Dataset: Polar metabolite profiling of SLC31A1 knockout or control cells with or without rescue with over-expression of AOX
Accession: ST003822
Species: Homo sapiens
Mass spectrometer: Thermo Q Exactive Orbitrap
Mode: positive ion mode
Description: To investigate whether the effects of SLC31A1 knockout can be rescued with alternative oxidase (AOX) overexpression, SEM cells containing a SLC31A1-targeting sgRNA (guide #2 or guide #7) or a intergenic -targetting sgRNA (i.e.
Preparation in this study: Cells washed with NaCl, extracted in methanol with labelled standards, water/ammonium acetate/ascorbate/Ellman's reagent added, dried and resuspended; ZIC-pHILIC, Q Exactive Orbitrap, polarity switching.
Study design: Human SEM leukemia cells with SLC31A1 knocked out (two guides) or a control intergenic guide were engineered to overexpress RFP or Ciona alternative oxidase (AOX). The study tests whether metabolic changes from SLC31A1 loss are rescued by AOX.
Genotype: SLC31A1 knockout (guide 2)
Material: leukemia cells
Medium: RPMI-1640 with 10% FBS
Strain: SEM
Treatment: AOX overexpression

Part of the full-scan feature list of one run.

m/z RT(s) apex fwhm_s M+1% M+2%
908.664 1107 2.7e4 18 - -
874.656 1107 2.5e4 14 - -
444.769 1108 1.6e5 18 - -
472.785 1108 1.5e5 20 - -
534.786 1108 1.2e5 24 - -
136.062 1108 1.1e5 116 - -
616.701 1108 1.1e5 21 - -
718.720 1108 9.5e4 21 - -
164.898 1108 8.7e4 21 - -
488.759 1108 8.0e4 18 - -
550.760 1108 7.8e4 15 - -
572.740 1108 5.3e4 21 - -
452.321 1108 4.2e4 87 - -
576.801 1108 4.0e4 18 - -
474.783 1108 3.8e4 24 - -
514.802 1108 3.4e4 20 - -
716.656 1108 3.2e4 8 - -
217.106 1108 3.0e4 21 - -
129.066 1108 2.3e4 11 - -
298.813 1110 3.2e5 17 - -
338.805 1110 2.5e5 17 - -
404.776 1110 2.4e5 18 - -
382.794 1110 1.1e5 15 - -
596.786 1110 1.1e5 24 - -
466.777 1110 9.0e4 18 - -
550.736 1110 8.2e4 20 - -
144.882 1110 7.7e4 9 - -
528.778 1110 7.6e4 17 - -
526.716 1110 7.5e4 15 - -
156.945 1110 6.4e4 38 - -
406.774 1110 6.2e4 18 - -
512.739 1110 6.2e4 17 - -
634.738 1110 6.1e4 21 - -
180.872 1110 5.7e4 15 - -
700.682 1110 5.5e4 21 - -
160.847 1110 5.1e4 15 - -
783.721 1110 4.2e4 17 - -
420.751 1110 4.2e4 12 - -
262.855 1110 3.9e4 15 - -
694.673 1110 3.8e4 18 - -
452.801 1110 3.2e4 21 - -
322.857 1110 2.9e4 14 - -
592.775 1110 2.9e4 9 - -
530.776 1110 2.6e4 8 - -
698.735 1110 2.5e4 14 - -
96.928 1111 2.3e5 20 - -
344.839 1111 1.4e5 18 - -
260.857 1111 1.3e5 18 - -
160.894 1111 1.2e5 14 - -
218.866 1111 1.1e5 17 - -
612.756 1111 7.7e4 18 - -
632.676 1111 7.1e4 11 - -
678.699 1111 6.9e4 23 - -
444.794 1111 6.2e4 17 - -
306.883 1111 5.5e4 20 - -
446.767 1111 5.0e4 18 - -
354.779 1111 3.9e4 11 - -
346.837 1111 3.8e4 9 - -
167.154 1111 3.8e4 40 - -
193.144 1111 3.7e4 90 - -
606.751 1111 3.7e4 8 - -
73.065 1111 3.5e4 51 - -
721.723 1111 3.2e4 14 - -
238.891 1111 3.1e4 15 - -
610.692 1111 3.1e4 11 - -
90.055 1111 2.9e4 96 - -
490.757 1111 2.9e4 12 - -
880.672 1111 2.7e4 15 - -
126.128 1111 2.4e4 8 - -
510.741 1113 1.6e5 20 - -
428.820 1113 1.2e5 20 - -
300.811 1113 9.5e4 15 - -
590.777 1113 7.4e4 17 - -
594.723 1113 5.7e4 20 - -
734.694 1113 4.7e4 17 - -
722.665 1113 4.6e4 24 - -
628.730 1113 4.3e4 11 - -
672.696 1113 3.9e4 15 - -
642.721 1113 3.8e4 18 - -
384.793 1113 3.7e4 9 - -
153.091 1113 2.9e4 89 - -
159.186 1113 2.8e4 59 - -
657.751 1113 2.8e4 14 - -
276.831 1113 2.7e4 8 - -
696.736 1114 8.0e4 20 - -
340.803 1114 7.5e4 18 - -
756.671 1114 5.4e4 14 - -
160.955 1114 4.8e4 18 - -
818.674 1114 3.9e4 18 - -
79.990 1114 3.5e4 11 - -
205.086 1114 3.0e4 45 - -
158.096 1114 2.4e4 18 - -
100.076 1114 2.3e4 25 - -
742.764 1116 4.2e4 23 - -
902.657 1116 3.2e4 15 - -
222.112 1116 2.9e4 71 - -
212.912 1116 2.8e4 14 - -
156.138 1116 2.8e4 87 - -
682.761 1116 2.5e4 15 - -
250.988 1117 2.5e4 93 - -
130.050 1119 6.0e4 108 - -
222.917 1119 4.7e4 32 - -
178.036 1119 2.8e4 83 - -
192.131 1119 2.2e4 86 - -
158.165 1120 6.7e4 93 - -
694.757 1120 2.4e4 12 - -
167.034 1120 2.3e4 55 - -
420.331 1122 1.0e5 54 - -
171.138 1122 9.8e4 110 - -
399.249 1122 9.4e4 15 - -
313.143 1122 5.3e4 105 - -
143.082 1122 4.3e4 102 - -
309.226 1122 3.1e4 34 - -
158.118 1122 3.0e4 66 - -
206.067 1122 2.5e4 80 - -
202.180 1123 3.9e4 101 - -
277.200 1123 2.7e4 62 - -
315.174 1123 2.6e4 47 - -
792.734 1125 2.8e4 30 - -
139.050 1125 2.6e4 89 - -
290.268 1125 2.5e4 49 - -
904.712 1125 2.4e4 17 - -
114.055 1125 2.4e4 92 - -
126.128 1125 2.3e4 80 - -
358.917 1125 2.3e4 33 - -
136.076 1127 2.7e4 84 - -
710.816 1127 2.5e4 37 - -
128.915 1128 2.7e4 28 - -
134.081 1128 2.5e4 77 - -
172.116 1130 2.9e4 90 - -
191.164 1130 2.7e4 98 - -
858.679 1130 2.3e4 34 - -
502.812 1131 1.6e5 40 - -
814.719 1131 3.5e4 33 - -
568.782 1133 1.5e5 37 - -
380.899 1133 8.3e4 39 - -
782.771 1133 2.8e4 26 - -
184.073 1133 2.8e4 81 - -
674.741 1134 5.9e4 31 - -
732.799 1134 5.7e4 37 - -
548.866 1134 5.5e4 33 - -
754.777 1134 4.4e4 27 - -
436.840 1134 3.8e4 42 - -
916.737 1134 2.8e4 39 - -
402.881 1136 1.5e5 36 - -
486.838 1136 1.3e5 30 - -
608.802 1136 7.2e4 39 - -
692.779 1136 7.0e4 37 - -
508.846 1136 6.9e4 33 - -
526.883 1136 6.9e4 30 - -
714.763 1136 6.0e4 33 - -
922.747 1136 4.9e4 26 - -
676.804 1136 4.3e4 28 - -
854.734 1136 4.2e4 23 - -
838.758 1136 4.0e4 30 - -
938.721 1136 3.8e4 34 - -
614.806 1136 3.8e4 30 - -
592.802 1136 3.8e4 28 - -
820.729 1136 3.3e4 31 - -
139.075 1136 2.3e4 73 - -
446.845 1137 2.6e5 31 - -
424.863 1137 1.2e5 36 - -
194.118 1137 8.8e4 117 - -
630.781 1137 6.7e4 31 - -
128.950 1137 6.7e4 22 - -
178.123 1137 4.8e4 105 - -
798.745 1137 4.4e4 33 - -
636.790 1137 4.2e4 25 - -
776.759 1137 3.5e4 25 - -
900.763 1137 3.4e4 30 - -
960.697 1137 2.4e4 27 - -
144.982 1139 1.3e5 111 - -
464.881 1139 7.8e4 37 - -
652.765 1139 4.8e4 34 - -
698.788 1139 4.6e4 25 - -
720.773 1139 4.5e4 17 - -
736.747 1139 3.6e4 36 - -
738.808 1139 2.4e4 17 - -
149.071 1139 2.3e4 78 - -
552.811 1141 1.1e5 28 - -
486.864 1141 7.8e4 36 - -
570.845 1141 6.2e4 33 - -
592.827 1141 4.6e4 26 - -
632.844 1141 4.6e4 30 - -
816.781 1141 4.2e4 17 - -
378.879 1141 2.8e4 28 - -
984.745 1141 2.3e4 28 - -
530.830 1142 4.9e4 26 - -
716.824 1142 3.9e4 28 - -
155.082 1142 3.0e4 89 - -
358.892 1142 2.3e4 20 - -
286.928 1145 4.6e4 33 - -
654.826 1147 5.8e4 25 - -
195.123 1148 9.6e4 107 - -
484.895 1148 4.6e4 45 - -
394.852 1150 2.7e4 42 - -
229.199 1150 2.5e4 67 - -
284.920 1158 2.3e4 58 - -
228.196 1162 1.6e5 119 - -
244.191 1162 9.2e4 107 - -
